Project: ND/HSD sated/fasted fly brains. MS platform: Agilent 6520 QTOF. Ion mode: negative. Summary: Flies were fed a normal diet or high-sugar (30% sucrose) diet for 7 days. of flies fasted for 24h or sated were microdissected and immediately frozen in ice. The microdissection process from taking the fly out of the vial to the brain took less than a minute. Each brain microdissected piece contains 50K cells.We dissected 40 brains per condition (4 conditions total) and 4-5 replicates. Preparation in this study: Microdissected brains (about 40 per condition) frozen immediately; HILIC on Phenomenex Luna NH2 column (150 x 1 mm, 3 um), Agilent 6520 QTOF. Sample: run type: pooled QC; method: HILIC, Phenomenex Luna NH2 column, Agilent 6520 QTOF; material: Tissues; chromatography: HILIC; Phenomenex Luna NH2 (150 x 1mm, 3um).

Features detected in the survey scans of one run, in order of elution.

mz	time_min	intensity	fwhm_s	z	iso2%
239.201	5.63	2.3e3	28	-	-
271.231	5.65	7.4e2	10	-	-
683.223	5.67	1.9e3	19	-	-
194.905	5.67	1.2e3	39	-	-
210.924	5.67	1.2e3	13	-	-
251.201	5.67	1.0e3	14	-	-
205.160	5.67	6.6e2	39	-	-
636.298	5.68	1.1e3	26	-	-
467.146	5.68	9.4e2	26	1	-
435.082	5.68	7.6e2	17	-	-
377.233	5.72	9.8e2	7	-	-
174.956	5.72	8.3e2	12	-	-
403.130	5.73	6.8e2	5	-	-
453.289	5.75	9.3e2	17	-	-
781.483	5.75	7.7e2	39	-	-
270.250	5.75	7.3e2	9	-	-
230.209	5.77	8.4e2	27	-	-
309.200	5.80	1.0e3	19	-	-
239.078	5.80	9.3e2	7	-	-
569.316	5.83	1.8e3	26	1	-
715.516	5.83	8.8e2	34	-	-
116.961	5.83	7.9e2	24	-	-
803.472	5.85	7.5e2	29	-	-
285.046	5.87	1.0e3	74	-	-
235.181	5.87	8.4e2	40	-	-
779.471	5.88	1.4e3	32	-	-
309.204	5.88	1.2e3	26	-	-
336.898	5.88	8.9e2	61	-	-
421.035	5.92	8.6e2	18	-	-
155.947	5.92	7.7e2	15	-	-
280.246	5.93	2.0e3	11	-	-
439.273	5.93	1.0e3	19	-	-
453.284	5.93	9.0e2	14	-	-
621.095	5.93	8.1e2	10	-	-
717.527	5.93	7.4e2	74	1	-
780.475	5.93	6.7e2	35	-	-
209.066	5.95	8.6e2	10	-	-
423.036	5.95	8.5e2	12	-	-
270.880	5.95	8.0e2	21	-	-
177.041	5.95	7.9e2	7	-	-
458.186	5.98	1.4e3	42	-	-
309.199	5.98	1.2e3	12	-	-
255.378	5.98	9.6e2	7	-	-
325.018	5.98	8.0e2	22	-	-
249.031	6.00	1.7e3	33	-	-
448.137	6.00	1.1e3	32	-	-
352.857	6.00	7.4e2	34	-	-
439.269	6.00	7.2e2	12	-	-
171.102	6.02	9.7e2	22	-	-
403.136	6.02	8.8e2	47	-	-
297.146	6.02	8.5e2	11	-	-
507.271	6.03	1.2e3	49	1	-
258.920	6.03	9.9e2	41	-	-
278.218	6.03	9.9e2	11	-	-
234.923	6.03	7.2e2	17	-	-
233.923	6.03	6.9e2	27	-	-
789.251	6.07	1.3e3	38	1	-
156.944	6.07	9.3e2	11	-	-
117.072	6.07	7.8e2	7	-	-
417.043	6.07	6.6e2	19	-	-
415.041	6.08	7.3e2	55	-	-
439.083	6.12	7.1e2	25	-	-
435.085	6.12	6.7e2	21	-	-
741.526	6.13	1.3e3	112	-	-
132.933	6.15	7.9e2	8	-	-
461.039	6.15	7.7e2	48	-	-
261.059	6.17	8.8e2	10	-	-
509.289	6.17	7.7e2	36	-	-
280.255	6.18	1.0e3	7	-	-
744.551	6.20	1.0e3	40	1	-
269.242	6.20	1.0e3	9	-	-
141.016	6.20	9.3e2	43	-	-
292.890	6.20	8.3e2	26	-	-
156.946	6.22	9.1e2	12	-	-
208.071	6.23	1.6e3	15	-	-
1031.979	6.25	9.1e2	194	-	-
807.993	6.25	7.7e2	27	-	-
706.994	6.25	6.8e2	59	-	-
288.909	6.27	8.9e2	41	-	-
120.037	6.28	8.4e2	33	-	-
233.045	6.28	7.0e2	31	-	-
117.075	6.30	1.0e3	34	-	-
265.146	6.30	9.4e2	33	-	-
684.229	6.30	7.9e2	51	-	-
381.078	6.30	7.7e2	46	-	-
300.261	6.32	9.0e2	34	-	-
325.019	6.32	8.9e2	32	-	-
155.947	6.33	9.5e2	25	-	-
743.542	6.35	1.7e3	121	-	-
115.063	6.35	1.4e3	12	-	-
481.259	6.37	8.5e2	35	-	-
639.264	6.38	1.2e3	55	-	-
192.903	6.38	7.4e2	54	-	-
855.508	6.40	1.1e3	9	-	-
740.522	6.42	2.2e3	166	-	-
377.259	6.42	7.3e2	15	-	-
271.086	6.42	6.9e2	18	-	-
161.044	6.43	9.8e2	85	-	-
177.041	6.43	9.1e2	23	-	-
282.085	6.45	1.5e3	29	-	-
712.490	6.45	7.9e2	70	-	-
194.905	6.46	1.1e3	11	-	-
729.562	6.48	1.4e3	165	-	-
241.216	6.48	1.0e3	22	-	-
727.992	6.48	9.4e2	122	-	-
241.039	6.48	8.4e2	35	-	-
338.040	6.48	6.7e2	33	-	-
115.064	6.50	1.6e3	7	-	-
727.546	6.50	1.3e3	146	-	-
280.262	6.50	9.0e2	18	-	-
209.068	6.50	8.4e2	15	-	-
339.037	6.50	6.9e2	18	-	-
258.919	6.51	7.7e2	14	-	-
171.101	6.53	9.0e2	10	-	-
282.083	6.55	1.7e3	44	-	-
421.034	6.55	1.2e3	36	-	-
546.200	6.55	8.0e2	35	-	-
457.175	6.56	9.9e2	45	-	-
225.074	6.56	8.7e2	16	-	-
685.375	6.56	7.4e2	38	-	-
129.055	6.56	7.2e2	36	-	-
997.014	6.58	2.1e3	272	-	-
208.070	6.58	1.8e3	57	-	-
968.996	6.58	8.0e2	16	-	-
684.226	6.58	7.5e2	16	-	-
494.127	6.58	6.8e2	8	-	-
343.259	6.60	2.2e3	43	-	-
738.507	6.60	1.2e3	119	1	-
138.019	6.60	8.0e2	20	-	-
235.180	6.61	1.0e3	29	-	-
261.056	6.63	1.4e3	104	-	-
545.198	6.65	2.3e3	35	-	-
297.148	6.66	1.8e3	54	-	-
297.237	6.66	8.3e2	6	-	-
89.025	6.66	7.1e2	14	-	-
478.153	6.66	6.7e2	31	-	-
215.035	6.66	6.6e2	11	-	-
249.032	6.68	2.0e3	13	-	-
258.921	6.68	7.0e2	18	-	-
147.045	6.70	1.4e3	37	-	-
225.068	6.70	8.3e2	11	-	-
253.217	6.73	1.5e3	20	-	-
339.033	6.73	6.9e2	10	-	-
744.551	6.75	1.2e3	71	-	-
968.990	6.75	7.0e2	9	-	-
983.997	6.76	1.3e3	40	-	-
173.956	6.76	1.1e3	21	-	-
453.094	6.76	1.1e3	13	-	-
150.039	6.76	8.6e2	10	-	-
833.525	6.76	8.1e2	10	-	-
381.092	6.76	7.5e2	17	-	-
174.955	6.78	1.0e3	72	-	-
248.042	6.78	7.1e2	22	-	-
506.187	6.80	2.0e3	38	-	-
210.922	6.81	1.2e3	12	-	-
171.102	6.81	1.0e3	58	-	-
399.067	6.81	1.0e3	57	-	-
403.136	6.81	8.7e2	41	-	-
61.989	6.81	7.0e2	42	-	-
377.259	6.83	9.0e2	11	-	-
494.128	6.83	7.5e2	16	-	-
326.127	6.83	6.7e2	35	-	-
115.063	6.85	2.4e3	28	-	-
288.913	6.86	6.7e2	11	-	-
338.036	6.88	6.7e2	18	-	-
423.041	6.90	9.6e2	9	-	-
150.042	6.91	1.3e3	22	-	-
715.507	6.93	8.8e2	28	-	-
325.015	6.93	7.7e2	11	-	-
860.537	6.93	7.2e2	15	-	-
423.105	6.93	7.0e2	5	-	-
453.090	6.96	1.3e3	41	-	-
423.034	6.96	1.0e3	9	-	-
130.087	6.96	6.7e2	12	-	-
339.038	6.96	6.7e2	7	-	-
150.040	6.98	1.2e3	32	-	-
421.036	6.98	1.2e3	66	-	-
121.030	6.98	7.4e2	25	-	-
381.083	6.98	7.2e2	23	-	-
249.028	7.00	1.7e3	23	-	-
177.040	7.00	9.0e2	55	-	-
415.042	7.00	8.4e2	19	-	-
280.263	7.00	7.1e2	38	-	-
267.159	7.03	8.6e2	17	-	-
188.036	7.05	8.9e2	8	-	-
512.138	7.05	8.1e2	21	-	-
807.991	7.05	7.9e2	63	-	-
377.259	7.08	9.6e2	23	-	-
968.998	7.08	7.7e2	27	-	-
415.038	7.10	7.0e2	42	-	-
258.920	7.11	6.6e2	29	-	-
492.156	7.13	7.4e2	24	-	-
149.046	7.15	1.7e3	45	-	-
374.128	7.15	7.0e2	35	-	-
185.154	7.16	1.3e3	53	-	-
343.113	7.20	2.3e3	117	-	-
380.081	7.21	2.3e3	9	-	-
155.946	7.21	6.7e2	20	-	-
491.163	7.23	1.5e3	37	-	-
360.114	7.23	1.4e3	52	-	-
157.086	7.23	1.3e3	61	-	-
341.273	7.23	1.1e3	8	-	-
423.038	7.23	9.7e2	10	-	-
267.158	7.25	8.1e2	5	-	-
325.013	7.26	6.9e2	13	-	-
210.927	7.28	1.1e3	7	-	-
288.910	7.30	8.5e2	20	-	-
285.047	7.33	1.0e3	20	-	-
228.205	7.35	9.0e2	32	-	-
297.148	7.36	7.4e2	20	-	-
322.008	7.40	1.9e3	52	-	-
270.880	7.43	7.1e2	32	-	-
267.160	7.48	8.0e2	9	-	-
403.133	7.48	7.9e2	15	-	-
141.019	7.48	7.0e2	8	-	-
325.020	7.50	8.5e2	16	-	-
194.904	7.55	1.2e3	64	-	-
292.889	7.56	7.8e2	10	-	-
177.041	7.58	8.3e2	11	-	-
258.922	7.58	8.2e2	10	-	-
155.944	7.58	7.2e2	11	-	-
284.268	7.60	7.2e2	32	-	-
1042.043	7.61	9.3e2	112	-	-
688.544	7.61	7.2e2	32	-	-
116.069	7.61	6.8e2	14	-	-
194.909	7.63	1.0e3	8	-	-
150.042	7.63	7.4e2	6	-	-
235.181	7.63	6.9e2	15	-	-
715.517	7.63	6.9e2	31	-	-
249.032	7.65	1.8e3	24	-	-
279.230	7.68	8.9e2	10	-	-
717.521	7.68	6.7e2	8	-	-
210.926	7.71	1.4e3	25	-	-
157.088	7.71	1.0e3	6	-	-
261.058	7.73	1.2e3	24	-	-
177.037	7.73	8.5e2	9	-	-
310.900	7.73	6.6e2	23	-	-
383.065	7.75	1.1e3	18	-	-
115.070	7.75	8.7e2	13	-	-
233.923	7.75	8.6e2	18	-	-
155.946	7.75	8.5e2	17	-	-
253.018	7.75	6.7e2	9	-	-
227.128	7.76	7.2e2	5	-	-
404.105	7.78	7.9e2	7	-	-
293.174	7.78	7.2e2	9	-	-
285.047	7.80	8.6e2	10	-	-
253.218	7.83	9.8e2	7	-	-
241.216	7.83	7.5e2	53	-	-
263.051	7.86	6.8e2	14	-	-
744.549	7.88	8.8e2	47	-	-
741.527	7.90	9.9e2	43	-	-
172.141	7.90	8.6e2	23	-	-
364.890	7.90	6.9e2	23	-	-
285.048	7.91	9.3e2	9	-	-
336.898	7.93	9.7e2	47	-	-
271.084	7.93	9.1e2	24	-	-
284.267	7.93	8.1e2	58	-	-
119.974	7.93	6.8e2	16	-	-
730.570	7.93	6.6e2	43	-	-
249.028	7.95	1.9e3	21	-	-
120.038	7.95	1.1e3	31	-	-
717.522	7.95	6.7e2	31	-	-
270.879	7.96	7.7e2	30	-	-
322.012	7.98	8.0e2	9	-	-
115.073	8.00	1.1e3	14	-	-
249.033	8.01	1.9e3	9	-	-
210.929	8.01	1.7e3	7	-	-
384.059	8.01	8.8e2	14	-	-
194.906	8.03	1.4e3	22	-	-
177.039	8.03	9.1e2	11	-	-
139.005	8.05	8.1e2	8	-	-
174.956	8.06	1.1e3	51	-	-
157.084	8.06	8.3e2	9	-	-
551.210	8.08	2.1e3	53	1	-
461.037	8.08	1.4e3	17	-	-
261.057	8.08	1.1e3	42	-	-
233.045	8.08	9.4e2	55	-	-
225.082	8.08	7.3e2	17	-	-
192.903	8.10	7.9e2	70	-	-
1030.012	8.11	1.4e3	302	1	-
185.027	8.11	1.1e3	21	-	-
421.167	8.13	1.7e3	15	-	-
88.041	8.13	6.8e2	33	-	-
210.098	8.15	2.0e3	18	-	-
256.236	8.16	1.0e3	31	-	-
336.899	8.16	7.3e2	5	-	-
807.992	8.18	8.0e2	79	-	-
706.992	8.18	7.5e2	53	-	-
262.068	8.18	6.7e2	7	-	-
279.235	8.20	6.6e2	22	-	-
293.178	8.23	6.6e2	12	-	-
1031.980	8.25	8.3e2	19	-	-
228.131	8.28	1.3e3	7	-	-
270.882	8.28	7.9e2	22	-	-
114.926	8.28	7.7e2	56	-	-
249.031	8.30	1.9e3	5	-	-
194.933	8.30	7.4e2	10	-	-
315.253	8.31	9.6e2	56	-	-
327.012	8.31	6.6e2	41	-	-
115.076	8.35	7.7e2	60	-	-
342.113	8.36	1.1e3	23	-	-
206.010	8.36	7.6e2	17	-	-
124.991	8.38	1.4e3	14	-	-
171.101	8.40	1.0e3	18	-	-
234.924	8.40	8.4e2	5	-	-
253.019	8.41	8.4e2	28	-	-
192.905	8.43	6.9e2	10	-	-
186.974	8.45	8.0e2	22	-	-
364.886	8.46	8.3e2	12	-	-
249.031	8.48	2.3e3	13	-	-
194.905	8.48	1.4e3	41	-	-
221.081	8.48	1.3e3	15	-	-
177.041	8.48	1.2e3	55	-	-
300.111	8.48	8.8e2	24	-	-
176.045	8.50	2.3e3	198	-	-
293.175	8.50	6.7e2	25	-	-
129.053	8.51	7.6e2	7	-	-
121.031	8.51	7.5e2	23	-	-
263.051	8.51	7.0e2	7	-	-
336.897	8.55	1.1e3	36	-	-
281.249	8.55	1.1e3	121	-	-
194.934	8.55	9.2e2	10	-	-
193.053	8.56	1.8e3	167	-	-
233.045	8.56	1.3e3	45	-	-
155.947	8.56	1.1e3	72	-	-
258.919	8.56	9.6e2	36	-	-
156.945	8.56	7.8e2	22	-	-
270.879	8.58	9.2e2	13	-	-
275.106	8.58	6.6e2	19	-	-
337.214	8.60	8.4e2	16	-	-
285.047	8.61	1.2e3	78	-	-
268.077	8.61	8.0e2	35	-	-
136.936	8.63	2.0e3	112	-	-
539.141	8.66	7.1e2	12	-	-
287.909	8.68	7.4e2	14	-	-
288.909	8.71	1.8e3	54	-	-
209.077	8.71	8.2e2	7	-	-
186.973	8.75	7.4e2	39	-	-
144.110	8.76	2.2e3	12	-	-
210.926	8.76	2.2e3	62	-	-
135.031	8.78	9.7e2	41	-	-
171.099	8.81	9.8e2	11	-	-
270.882	8.83	9.1e2	14	-	-
284.263	8.83	6.9e2	6	-	-
208.071	8.85	1.8e3	112	-	-
133.991	8.85	6.7e2	7	-	-
261.059	8.86	1.0e3	23	-	-
284.267	8.86	7.8e2	11	-	-
265.147	8.86	6.9e2	17	-	-
112.983	8.88	8.8e2	16	-	-
401.131	8.88	8.6e2	13	-	-
192.903	8.88	7.9e2	45	-	-
174.955	8.91	1.7e3	60	-	-
156.946	8.91	9.2e2	37	-	-
256.236	8.93	1.2e3	47	-	-
310.900	8.93	1.2e3	53	-	-
325.019	8.93	1.1e3	87	-	-
132.936	8.95	1.1e3	66	-	-
234.922	8.95	1.0e3	38	-	-
225.081	8.95	8.1e2	32	-	-
249.034	8.96	1.7e3	7	-	-
377.090	8.96	8.6e2	13	-	-
292.890	8.98	1.7e3	60	-	-
539.138	8.98	8.5e2	25	-	-
171.102	9.00	1.2e3	26	-	-
209.073	9.00	6.9e2	6	-	-
585.339	9.01	1.6e3	10	1	-
336.898	9.01	9.1e2	29	-	-
253.020	9.01	7.3e2	15	-	-
173.957	9.03	1.8e3	74	-	-
233.925	9.03	1.2e3	25	-	-
112.984	9.03	9.1e2	13	-	-
270.880	9.03	8.8e2	29	-	-
352.856	9.03	7.0e2	159	-	-
116.962	9.05	1.4e3	98	-	-
485.299	9.05	7.6e2	9	-	-
243.172	9.08	6.7e2	15	-	-
729.556	9.15	6.6e2	23	-	-
171.006	9.20	1.6e3	30	-	-
61.989	9.21	2.3e3	18	-	-
210.916	9.21	1.1e3	8	-	-
256.096	9.21	7.3e2	26	-	-
842.588	9.21	6.8e2	16	1	-
284.265	9.23	9.1e2	9	-	-
313.932	9.25	1.4e3	15	-	-
728.561	9.26	1.1e3	12	-	-
352.078	9.26	9.5e2	12	-	-
199.169	9.26	8.4e2	26	-	-
177.039	9.26	8.2e2	6	-	-
256.093	9.26	6.9e2	11	-	-
318.097	9.28	1.3e3	26	-	-
132.934	9.28	9.4e2	19	-	-
836.541	9.30	8.0e2	10	1	44
253.216	9.31	8.0e2	10	-	-
316.116	9.35	2.1e3	35	1	-
208.070	9.35	1.5e3	70	-	-
274.059	9.35	7.8e2	15	-	-
809.942	9.35	7.2e2	20	-	-
571.286	9.36	2.2e3	15	-	-
800.547	9.36	1.0e3	11	1	-
